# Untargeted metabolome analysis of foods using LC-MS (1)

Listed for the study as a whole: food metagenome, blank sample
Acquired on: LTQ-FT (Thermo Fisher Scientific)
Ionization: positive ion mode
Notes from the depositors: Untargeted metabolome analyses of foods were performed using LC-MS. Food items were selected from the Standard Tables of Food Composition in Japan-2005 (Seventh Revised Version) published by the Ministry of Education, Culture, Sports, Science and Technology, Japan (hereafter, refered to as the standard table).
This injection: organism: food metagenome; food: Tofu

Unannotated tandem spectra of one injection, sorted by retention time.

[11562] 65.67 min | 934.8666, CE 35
         m/z        Abund
     770.545           58
     865.975          100

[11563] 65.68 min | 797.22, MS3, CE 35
         m/z        Abund
     320.921            7
     328.866            3
     423.430           19
     441.379          100
     481.527           21
     581.499            8
     598.721           11
     599.447           71
     617.129           12
     709.325            4
     750.038            4

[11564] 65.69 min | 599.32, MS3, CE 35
         m/z        Abund
     188.917           14
     195.241            4
     203.074            4
     217.220           13
     227.265           12
     229.272            4
     247.434           13
     295.300            5
     323.704            8
     329.430            4
     351.059           16
     359.314            5
     363.165            6
     365.427            8
     379.153            5
     393.150            4
     405.182            4
     421.379           11
     423.416           93
     439.316            7
     441.483           45
     443.407            6
     451.600            5
     469.500            4
     519.413            5
     535.710            4
     571.108            8
     581.442          100

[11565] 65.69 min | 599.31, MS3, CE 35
         m/z        Abund
     193.139            9
     205.276            5
     217.202            5
     232.902            8
     245.283            7
     246.980            4
     253.394           12
     285.303           16
     311.292           11
     313.262           10
     347.348            4
     351.501            5
     367.490           10
     377.304           11
     379.243           11
     381.288            9
     391.590           12
     395.438            4
     403.224            6
     409.123           17
     423.244           55
     431.415           12
     433.171            4
     441.397           94
     478.711            4
     501.028            6
     555.803            5
     581.421          100

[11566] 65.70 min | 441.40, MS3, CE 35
         m/z        Abund
     189.295            5
     205.001            7
     247.124           10
     273.065           11
     383.689            5
     405.305            9
     423.516          100

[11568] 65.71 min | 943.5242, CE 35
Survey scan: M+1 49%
         m/z        Abund
     423.337           25
     424.353            8
     441.312           37
     442.308           12
     581.297           12
     582.408            8
     599.285           65
     600.271           29
     605.119           14
     606.163            4
     616.983           42
     618.153           15
     635.017           12
     635.976            3
     762.942            6
     763.979            3
     781.028           10
     797.212          100
     798.319           40
     924.979            5

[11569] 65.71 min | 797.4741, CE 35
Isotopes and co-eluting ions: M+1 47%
         m/z        Abund
     405.385            4
     423.463           40
     440.831            4
     441.443           43
     581.431           24
     599.342          100
     617.110           15

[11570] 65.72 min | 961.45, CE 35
         m/z        Abund
     843.507           64
     847.050          100

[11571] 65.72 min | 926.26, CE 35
         m/z        Abund
     762.994          100

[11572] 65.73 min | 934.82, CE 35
         m/z        Abund
     902.599          100

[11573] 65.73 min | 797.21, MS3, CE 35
         m/z        Abund
     245.039            6
     281.365           28
     329.094           33
     367.417           10
     405.363           64
     423.595            5
     441.398           18
     581.582           23
     599.193          100
     617.307           26

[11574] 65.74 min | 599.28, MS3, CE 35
         m/z        Abund
     217.282            6
     224.259            3
     227.344            3
     229.396            4
     246.946            6
     257.333            4
     301.344            6
     307.393            3
     323.092            4
     350.758            4
     351.380            8
     379.079            4
     405.403            7
     421.447            3
     423.392           65
     439.280            5
     441.325           23
     451.042            6
     459.652            4
     545.401           10
     581.295          100
     582.029            3

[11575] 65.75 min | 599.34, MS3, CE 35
         m/z        Abund
     188.621            8
     203.328            9
     205.363           11
     213.249            7
     215.379           18
     217.377            9
     225.197            9
     247.298           22
     267.182            5
     271.178           17
     283.381           13
     320.841            8
     329.563            6
     333.130           12
     365.558            6
     375.127            9
     381.666           47
     405.382            8
     407.320           17
     423.453          100
     433.445            5
     441.349           57
     445.387           14
     477.578           23
     581.478           98

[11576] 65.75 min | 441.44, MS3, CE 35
         m/z        Abund
     205.067           11
     217.133           15
     221.228            6
     247.041            5
     255.307            5
     272.781            7
     329.205           11
     343.656           12
     381.326            5
     411.488           25
     423.425          100

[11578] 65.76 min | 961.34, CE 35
         m/z        Abund
     515.831          100
     599.690           59
     744.038           32

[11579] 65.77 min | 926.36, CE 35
         m/z        Abund
     492.469          100
     844.855           41

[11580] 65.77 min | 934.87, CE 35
         m/z        Abund
     496.864           65
     676.240          100
     716.809           55
     904.643           79

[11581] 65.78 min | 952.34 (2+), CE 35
         m/z        Abund
     463.007            6
    1574.132            3
    1775.162          100
    1789.056           94
    1804.036            4
    1827.059            9
    1865.455            3
    1867.671           39
    1883.272           85

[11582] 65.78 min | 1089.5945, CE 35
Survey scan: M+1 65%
         m/z        Abund
     628.245           79
     873.033          100

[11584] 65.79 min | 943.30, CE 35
         m/z        Abund
     348.335           33
     417.488           30
     618.669          100
     815.042           48

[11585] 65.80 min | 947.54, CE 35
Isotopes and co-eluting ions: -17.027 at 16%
         m/z        Abund
     600.437           56
     614.868           40
     616.144          100

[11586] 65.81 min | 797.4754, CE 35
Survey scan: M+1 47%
         m/z        Abund
     273.189            5
     295.092            3
     405.367            4
     422.977           23
     423.693           26
     424.502           26
     441.305           59
     442.367           49
     581.389           29
     582.483           16
     599.305           92
     600.356          100
     617.299           13
     618.102           10
     635.089            5
     778.956            3

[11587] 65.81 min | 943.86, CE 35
         m/z        Abund
     423.334           26
     441.430           41
     581.493           11
     599.273           69
     605.142           11
     617.023           38
     634.980           11
     763.063            4
     767.199            3
     779.045            5
     780.969            5
     796.647            8
     797.294          100

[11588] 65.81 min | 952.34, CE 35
         m/z        Abund
     570.221          100

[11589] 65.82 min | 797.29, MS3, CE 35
         m/z        Abund
     405.433            5
     423.336           21
     440.896            7
     441.522           26
     523.319           11
     567.168           23
     574.977           21
     581.711           22
     599.157          100
     617.339           13
     726.670            4

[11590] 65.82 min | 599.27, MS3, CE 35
         m/z        Abund
     175.103            5
     189.320            4
     205.222            3
     207.099            4
     214.960            4
     247.214            7
     269.072            6
     271.140           19
     351.076           10
     363.363            3
     365.134           13
     369.472            3
     405.448           24
     417.192            6
     423.387           67
     441.284           27
     445.134            8
     447.124            3
     541.326            4
     553.577            3
     581.536          100

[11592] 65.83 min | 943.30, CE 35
         m/z        Abund
     411.370          100
     600.457           44
     843.629           64

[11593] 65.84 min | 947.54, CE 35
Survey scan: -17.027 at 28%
         m/z        Abund
     315.472           65
     489.502           61
     507.210           82
     633.868          100

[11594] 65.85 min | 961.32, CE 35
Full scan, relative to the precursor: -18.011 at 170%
         m/z        Abund
     526.119           33
     600.129          100
     600.811           85
     816.400           88

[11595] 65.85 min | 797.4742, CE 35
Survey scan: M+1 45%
         m/z        Abund
     295.236            4
     394.359            6
     406.491            8
     423.351           10
     441.216           44
     442.308           56
     459.292            5
     581.257            4
     582.432           31
     599.334           26
     600.375          100
     618.515           15
     622.372            3
     635.250            5

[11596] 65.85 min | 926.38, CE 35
         m/z        Abund
     263.085           89
     763.169           76
     779.073           48
     799.180          100

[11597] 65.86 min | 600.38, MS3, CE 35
         m/z        Abund
     223.793            5
     229.255           26
     260.171           12
     267.046           10
     271.324            5
     340.807           31
     347.178            4
     348.730           10
     365.528           20
     384.210            8
     405.434           18
     410.809           10
     422.486            7
     423.487           30
     424.508           15
     441.628           11
     540.986            7
     582.405          100

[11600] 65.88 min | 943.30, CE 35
         m/z        Abund
     577.644           36
     712.355          100
     849.532           44

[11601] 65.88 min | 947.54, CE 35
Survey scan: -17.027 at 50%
         m/z        Abund
     552.253           38
     801.492           84
     824.568          100

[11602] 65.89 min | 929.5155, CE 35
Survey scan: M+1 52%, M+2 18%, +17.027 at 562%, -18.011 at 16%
         m/z        Abund
     331.284           43
     423.509           40
     525.282           45
     581.004           24
     599.412           70
     617.194           26
     662.620           37
     770.588           56
     796.960          100
     921.155           34

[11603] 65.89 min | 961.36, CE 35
         m/z        Abund
     439.411           93
     442.679           17
     581.525          100
     618.196           66
     636.439           91
     783.974           34

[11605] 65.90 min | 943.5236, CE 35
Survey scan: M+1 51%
         m/z        Abund
     291.070           16
     308.888            7
     363.249            7
     411.953           13
     423.038           11
     441.239           34
     565.920            5
     581.686           10
     599.387           70
     605.136           66
     621.035           12
     634.786           39
     797.203          100
     890.142           10
     925.492           25

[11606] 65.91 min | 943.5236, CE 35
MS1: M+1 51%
         m/z        Abund
     425.413           24
     442.631           72
     583.211           21
     601.535          100

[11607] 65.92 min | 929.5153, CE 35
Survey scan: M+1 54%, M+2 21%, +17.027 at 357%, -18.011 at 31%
         m/z        Abund
     311.254           52
     334.691           55
     442.052           28
     472.935          100
     657.572           86
     671.229           33

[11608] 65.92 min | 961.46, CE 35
         m/z        Abund
     807.764          100

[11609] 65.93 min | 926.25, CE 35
         m/z        Abund
     246.793           19
     423.943          100
     425.431           22
     580.907           55
     599.482           91
     616.346           25
     714.151           37
     763.119           15
     779.246           35
     861.014           83
     890.738           59
     900.595           42
     902.587           26
     908.216           30

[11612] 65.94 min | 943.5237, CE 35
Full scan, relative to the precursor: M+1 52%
         m/z        Abund
     305.329           43
     323.235           35
     601.755           28
     798.014           48
     901.888          100

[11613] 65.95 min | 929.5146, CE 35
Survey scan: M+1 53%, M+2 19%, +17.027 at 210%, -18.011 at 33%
         m/z        Abund
     643.759          100

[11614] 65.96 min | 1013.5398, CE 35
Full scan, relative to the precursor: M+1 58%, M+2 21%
         m/z        Abund
     405.606          100
     504.965           29
     888.380           21

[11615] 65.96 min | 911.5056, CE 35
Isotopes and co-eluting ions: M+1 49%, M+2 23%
         m/z        Abund
     248.672          100
     857.419           37

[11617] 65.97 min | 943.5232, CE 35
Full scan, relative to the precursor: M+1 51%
         m/z        Abund
     295.150            8
     305.013            4
     338.935            4
     361.968            6
     369.256            5
     423.462           44
     441.293           32
     458.767           14
     495.558            3
     581.512           19
     598.739            5
     599.427           74
     604.833            8
     605.595            5
     617.292           47
     618.513            4
     635.092           15
     763.398            6
     767.385            6
     781.281            4
     796.452           16
     797.328          100
     819.635           35
     895.859            3

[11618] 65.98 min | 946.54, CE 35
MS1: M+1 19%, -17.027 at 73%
         m/z        Abund
     551.644           14
     636.233           14
     760.820           49
     765.493           80
     792.463           74
     800.324           65
     807.688           16
     873.342          100
     930.335           23

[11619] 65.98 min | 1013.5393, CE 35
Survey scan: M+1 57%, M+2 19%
         m/z        Abund
     589.082          100
     713.578           22
     804.013           51

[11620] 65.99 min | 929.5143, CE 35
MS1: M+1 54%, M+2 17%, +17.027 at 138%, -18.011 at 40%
         m/z        Abund
     441.164           63
     635.902           38
     656.621           40
     797.521          100
     798.575           42

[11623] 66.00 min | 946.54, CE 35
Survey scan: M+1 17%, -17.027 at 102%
         m/z        Abund
     410.843           36
     426.083           37
     444.299           48
     484.925           20
     515.574           13
     519.592           17
     564.195           57
     800.451          100
     823.139           23
     838.592           20
     892.847           28

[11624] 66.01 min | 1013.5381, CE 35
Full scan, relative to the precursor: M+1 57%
         m/z        Abund
     336.819           54
     510.202          100
     906.116           66
